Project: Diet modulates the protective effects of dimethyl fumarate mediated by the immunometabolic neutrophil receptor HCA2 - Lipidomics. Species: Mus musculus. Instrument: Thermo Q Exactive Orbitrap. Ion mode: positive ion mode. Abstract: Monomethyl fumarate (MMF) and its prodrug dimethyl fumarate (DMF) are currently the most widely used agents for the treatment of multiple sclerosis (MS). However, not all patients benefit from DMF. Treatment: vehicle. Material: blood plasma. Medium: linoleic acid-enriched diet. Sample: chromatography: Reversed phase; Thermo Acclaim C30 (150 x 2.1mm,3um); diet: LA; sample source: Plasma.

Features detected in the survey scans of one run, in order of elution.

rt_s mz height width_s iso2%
410 647.503 6.1e5 15 -
410 854.495 5.7e5 10 -
410 876.477 3.9e5 10 -
410 693.528 2.6e5 11 -
410 898.459 2.5e5 8 -
411 900.552 6.0e5 16 17
411 599.428 4.5e5 8 -
411 807.220 2.4e5 20 -
414 716.522 4.6e5 18 -
414 817.642 4.0e5 9 -
414 744.515 3.9e5 14 -
414 758.537 2.6e5 15 -
414 732.524 2.3e5 14 -
414 852.608 2.2e5 16 -
414 851.597 2.1e5 15 -
416 728.522 7.3e6 22 -
416 1372.060 4.3e6 11 41
416 765.512 3.8e6 11 -
416 1475.052 2.2e6 11 -
416 638.451 2.2e6 13 9
416 713.498 2.0e6 11 -
416 868.506 1.7e6 11 -
416 750.503 1.4e6 16 -
416 657.532 1.2e6 13 -
416 816.492 6.7e5 13 41
416 901.486 6.3e5 12 -
416 782.503 6.3e5 9 -
416 512.466 5.6e5 15 -
416 670.525 5.5e5 8 -
416 469.364 5.2e5 11 -
416 755.486 5.1e5 11 -
416 846.559 5.0e5 50 -
416 429.372 4.8e5 13 -
416 828.607 4.6e5 26 -
416 1042.526 4.5e5 11 -
416 969.472 4.2e5 8 -
416 806.886 3.5e5 20 -
416 606.474 2.7e5 11 -
416 1002.188 2.5e5 16 -
416 694.535 2.4e5 13 -
419 772.547 3.6e6 15 -
419 822.562 2.1e6 18 -
419 794.529 9.5e5 18 -
419 808.585 6.9e5 11 -
419 710.516 6.1e5 11 -
419 1535.872 5.1e5 17 -
419 791.875 4.7e5 19 -
419 849.581 4.3e5 18 -
419 844.546 3.9e5 18 -
419 979.672 3.8e5 21 -
419 1519.856 3.5e5 10 -
422 783.590 4.1e6 13 19
422 748.547 3.2e6 16 13
422 804.608 2.4e6 18 -
422 788.546 2.2e6 10 15
422 1375.021 2.1e6 10 30
422 810.527 1.6e6 10 -
422 480.277 1.6e6 10 -
422 826.590 1.4e6 22 -
422 766.565 1.4e6 10 -
422 820.544 1.1e6 27 -
422 1353.040 1.0e6 10 -
422 770.530 8.5e5 24 -
422 1456.031 7.6e5 13 -
422 777.201 6.1e5 13 -
422 1479.016 5.6e5 10 -
422 785.464 5.6e5 22 -
422 758.444 4.4e5 16 -
422 777.868 3.8e5 16 -
422 926.489 2.7e5 13 -
422 1226.805 2.4e5 15 -
424 768.475 4.0e6 19 8
424 608.463 3.6e6 16 -
424 1377.984 2.2e6 13 -
424 716.460 1.9e6 13 -
424 1356.004 1.5e6 13 44
424 641.414 1.4e6 13 -
424 630.446 9.2e5 13 -
424 944.536 8.5e5 14 -
424 1354.782 7.4e5 11 -
424 1210.812 7.4e5 13 -
424 719.872 6.1e5 11 -
424 762.526 4.6e5 16 -
424 737.554 4.4e5 13 -
424 836.463 3.8e5 16 -
424 1484.743 3.3e5 11 -
424 1134.772 3.3e5 16 -
424 496.340 3.2e5 77 -
424 531.402 2.4e5 14 -
427 826.534 1.2e7 22 20
427 876.549 1.1e7 16 16
427 1394.774 8.5e6 11 33
427 1389.819 6.9e6 11 32
427 705.551 5.2e6 14 9
427 1504.030 1.2e6 11 -
427 1554.046 1.0e6 11 -
427 1380.061 9.2e5 11 -
427 1416.755 8.3e5 11 40
427 740.518 7.9e5 22 -
427 842.508 5.5e5 22 -
427 892.523 5.2e5 11 -
427 1577.096 5.1e5 22 -
427 1501.067 4.2e5 13 -
427 957.657 3.1e5 22 -
427 743.568 2.7e5 22 -
430 798.562 3.9e6 25 -
430 1401.037 2.2e6 11 -
430 874.555 1.9e6 14 -
430 1403.997 1.5e6 11 -
430 1382.017 1.3e6 9 -
430 664.466 9.6e5 14 -
430 739.512 9.4e5 17 -
430 894.522 9.2e5 25 -
430 896.534 8.6e5 14 -
430 683.546 6.7e5 14 -
430 763.569 3.4e5 12 -
430 767.539 3.3e5 17 -
430 847.564 2.7e5 30 -
430 788.516 2.2e5 11 -
432 794.490 3.1e6 17 -
432 791.526 2.1e6 14 -
432 1427.051 2.0e6 12 40
432 634.479 1.7e6 14 -
432 776.573 1.6e6 31 -
432 742.476 1.3e6 14 -
432 719.567 1.1e6 19 -
432 1430.009 7.4e5 9 -
432 747.849 6.4e5 14 -
432 667.430 5.0e5 14 -
432 808.510 4.8e5 17 -
432 308.293 2.8e5 16 -
432 783.497 2.4e5 19 -
435 800.577 2.8e6 25 -
435 1480.029 2.0e6 14 -
435 1458.047 1.5e6 14 -
435 1477.071 1.3e6 11 60
435 1169.714 1.3e6 11 -
435 1153.718 1.2e6 11 -
435 1431.838 8.9e5 9 -
435 1454.014 8.5e5 14 -
435 1580.063 6.3e5 17 -
435 1455.095 5.0e5 9 -
435 811.480 4.4e5 26 -
435 733.175 4.1e5 11 -
435 1129.280 3.9e5 23 -
435 843.655 3.6e5 11 -
435 597.486 3.2e5 27 -
435 1127.293 3.1e5 16 -
435 1090.747 3.0e5 14 -
435 656.461 2.7e5 11 -
438 757.545 6.2e6 14 -
438 844.506 5.5e6 14 -
438 1530.046 2.5e6 11 -
438 792.493 2.3e6 14 -
438 1243.751 1.1e6 11 -
438 1398.805 5.3e5 29 -
438 834.476 4.9e5 11 -
438 980.480 4.2e5 11 -
438 1121.521 2.7e5 11 -
438 1415.832 2.3e5 14 -
441 694.522 2.0e6 11 -
441 654.529 1.1e6 11 -
441 829.677 9.4e5 17 -
441 812.519 9.1e5 11 -
441 850.592 8.9e5 27 -
441 861.495 8.9e5 16 -
441 672.540 7.9e5 11 -
441 858.523 7.2e5 11 -
441 851.659 4.7e5 11 -
441 718.498 4.2e5 20 -
441 872.575 3.8e5 19 -
441 911.511 2.7e5 17 -
444 774.562 6.0e6 20 -
444 920.537 3.0e6 14 -
444 1556.061 1.9e6 21 -
444 796.544 1.2e6 20 -
444 1606.078 1.2e6 13 -
444 868.523 1.1e6 17 -
444 762.505 8.9e5 11 -
444 1204.305 3.3e5 11 -
446 870.522 4.1e6 15 15
446 630.446 3.8e6 17 -
446 1506.048 2.5e6 15 -
446 590.480 1.5e6 12 -
446 818.507 1.5e6 18 -
446 1632.092 1.4e6 15 -
446 1453.070 8.0e5 14 -
446 887.512 5.7e5 31 -
446 938.510 5.0e5 12 -
446 1046.717 4.6e5 21 -
446 842.568 3.9e5 12 -
446 778.591 3.4e5 23 -
446 803.662 3.0e5 11 -
449 1460.066 1.1e7 13 39
449 1510.078 6.2e6 18 -
449 1532.063 5.7e6 16 -
449 677.558 5.5e6 12 -
449 1561.101 4.5e6 18 -
449 1582.078 4.4e6 15 -
449 768.493 4.1e6 16 -
449 730.483 2.9e6 13 -
449 727.574 2.9e6 17 11
449 1143.296 1.9e6 13 -
449 1167.299 1.4e6 12 -
449 780.492 1.3e6 12 -
449 1142.292 1.3e6 15 -
449 699.540 1.2e6 16 -
449 1600.056 1.1e6 24 -
449 1129.782 9.4e5 14 -
449 1435.054 9.2e5 9 -
449 848.573 8.7e5 16 -
449 820.543 8.2e5 18 -
449 1650.066 7.9e5 18 -
449 1192.308 7.8e5 17 -
449 1457.037 7.3e5 12 -
449 1360.978 6.8e5 12 -
449 1434.048 6.2e5 21 -
449 1575.040 5.8e5 9 -
449 810.594 4.8e5 15 -
453 1482.047 1.2e7 13 54
453 820.506 1.1e7 16 12
453 623.502 6.4e6 13 -
453 798.562 6.0e6 13 -
453 900.557 2.8e6 13 -
453 429.371 2.0e6 18 -
453 1550.035 1.6e6 13 -
453 1117.282 1.6e6 12 -
453 837.494 1.6e6 18 -
453 742.536 1.6e6 25 -
453 693.444 1.3e6 16 -
453 883.532 1.1e6 13 -
453 888.491 1.1e6 12 -
453 1024.706 9.8e5 19 -
453 1474.838 9.5e5 13 -
453 810.477 8.7e5 12 -
453 573.487 8.4e5 18 -
453 789.585 7.3e5 13 -
453 834.524 6.9e5 26 -
453 445.366 6.8e5 48 -
453 927.497 5.9e5 21 -
453 956.480 4.9e5 13 -
453 1533.564 4.8e5 13 -
453 689.148 3.6e5 18 -
453 708.550 2.7e5 19 -
456 1143.799 9.6e5 19 -
456 1155.297 9.1e5 16 -
456 1180.306 6.5e5 31 -
456 713.493 6.1e5 16 -
459 880.583 9.3e6 17 18
459 721.584 8.3e6 17 10
459 1534.076 7.7e6 19 -
459 1512.096 7.2e6 17 48
459 846.521 7.2e6 20 14
459 1486.080 5.9e6 13 36
459 1508.061 5.2e6 17 -
459 1558.078 4.7e6 20 -
459 756.497 3.1e6 14 -
459 824.578 2.6e6 17 -
459 1467.084 2.4e6 14 -
459 794.509 2.3e6 17 32
459 814.534 2.2e6 14 -
459 802.590 1.7e6 33 -
459 1168.809 1.6e6 17 -
459 743.569 1.3e6 14 -
459 1156.303 1.2e6 17 -
459 1002.693 1.2e6 13 -
459 1576.057 1.1e6 17 -
459 1169.309 9.6e5 20 -
459 1602.069 9.3e5 20 -
459 1245.785 6.8e5 17 -
459 719.460 6.5e5 46 -
459 1626.069 6.1e5 37 -
459 765.526 6.0e5 13 -
459 836.491 4.4e5 20 -
459 1523.084 4.1e5 26 -
459 256.299 3.2e5 201 -
462 1562.112 9.6e6 30 -
462 1584.094 8.5e6 17 -
462 803.601 2.5e6 14 -
462 1227.752 2.2e6 14 -
462 1249.737 1.7e6 14 -
462 1652.077 1.4e6 20 -
462 815.598 9.9e5 14 -
462 814.590 9.6e5 13 -
462 1193.312 7.5e5 29 -
462 1202.800 7.2e5 17 -
462 1546.073 7.0e5 19 -
462 804.042 6.9e5 38 -
462 649.517 6.1e5 17 -
462 1620.092 5.9e5 30 -
466 896.536 6.6e6 13 14
466 692.522 6.2e6 20 -
466 1612.130 5.4e6 13 49
466 1634.112 5.4e6 13 57
466 549.487 4.4e6 13 -
466 788.520 2.7e6 13 -
466 844.522 2.5e6 13 -
466 738.505 2.0e6 13 -
466 597.486 1.1e6 13 -
466 1206.323 9.5e5 23 -
466 913.527 9.4e5 20 -
466 714.504 8.8e5 33 -
466 964.522 8.0e5 13 -
466 980.681 7.9e5 23 -
466 831.499 6.6e5 13 -
466 1597.099 6.3e5 20 -
466 915.513 4.5e5 13 -
469 734.576 4.1e6 14 -
469 1608.095 2.4e6 20 -
469 958.666 7.5e5 27 -
472 881.513 1.1e7 12 15
472 764.557 1.1e7 14 14
472 818.567 7.6e6 20 13
472 903.497 4.6e6 12 -
472 774.564 3.0e6 16 -
472 1615.071 2.5e6 10 66
472 741.552 2.3e6 10 -
472 1741.040 2.1e6 12 -
472 1735.084 1.8e6 20 -
472 1637.054 1.7e6 20 -
472 1661.048 1.5e6 30 -
472 780.478 1.3e6 12 -
472 971.484 1.2e6 10 -
472 1659.036 1.2e6 14 -
472 1720.065 1.1e6 20 -
472 1709.055 1.1e6 12 -
476 859.531 9.5e6 12 17
476 715.575 1.7e6 17 -
476 740.522 1.6e6 23 -
476 1648.080 6.5e5 20 -
476 1671.070 4.3e5 30 -
476 1743.047 4.2e5 20 -
479 1538.112 8.3e6 14 53
479 782.494 6.6e6 13 -
479 586.437 6.2e6 10 -
479 782.644 6.0e6 13 -
479 1641.088 4.8e6 14 56
479 1560.094 4.8e6 17 -
479 1610.108 3.6e6 17 -
479 782.629 3.2e6 13 -
479 1663.067 3.1e6 14 84
479 782.472 2.5e6 13 -
479 738.542 1.9e6 14 -
479 1685.051 1.9e6 17 94
479 790.572 1.5e6 17 -
479 1182.323 1.5e6 14 -
479 1207.328 1.3e6 20 -
479 805.053 1.3e6 23 -
479 841.617 1.1e6 13 -
479 1711.071 1.1e6 20 -
479 1636.584 8.3e5 17 -
479 1194.323 8.0e5 30 -
479 523.471 7.0e5 43 -
479 936.653 5.6e5 20 -
479 1766.049 5.3e5 17 -
479 1674.068 5.2e5 23 -
479 1228.317 3.4e5 27 -
482 902.574 1.1e7 13 20
482 872.537 7.7e6 26 15
482 885.547 4.2e6 13 17
482 907.530 3.9e6 16 -
482 820.524 3.7e6 20 -
482 911.615 3.1e6 16 -
482 1638.149 2.2e6 13 -
482 1689.085 1.9e6 20 90
482 810.602 1.5e6 13 -
482 929.509 1.5e6 16 -
482 1572.093 1.4e6 13 102
482 889.630 1.2e6 13 -
482 1662.142 1.2e6 17 -
482 1654.093 1.1e6 20 -
482 771.561 1.0e6 13 -
482 828.608 9.8e5 13 -
482 940.523 9.6e5 23 -
482 1699.062 8.3e5 20 -
482 1232.840 7.7e5 20 -
482 1676.081 4.2e5 37 -
486 664.527 6.9e6 20 10
486 790.534 6.7e6 13 -
486 852.558 6.6e6 17 -
486 1288.962 3.7e6 11 33
486 1618.092 1.4e6 20 -
486 764.523 1.2e6 16 -
486 686.510 1.2e6 17 -
486 745.479 9.4e5 16 -
486 862.508 6.2e5 20 -
486 860.599 4.1e5 20 -
489 878.566 1.1e7 27 -
489 857.515 3.2e6 24 -
489 690.541 2.9e6 23 -
489 835.532 1.9e6 23 -
489 889.526 1.2e6 26 -
489 946.556 8.0e5 13 -
489 914.637 7.7e5 23 -
489 712.522 5.2e5 13 -
492 816.550 3.8e6 16 -
492 882.598 2.0e6 20 -
492 607.390 1.4e6 13 -
492 884.535 1.1e6 16 -
492 1476.856 8.4e5 16 -
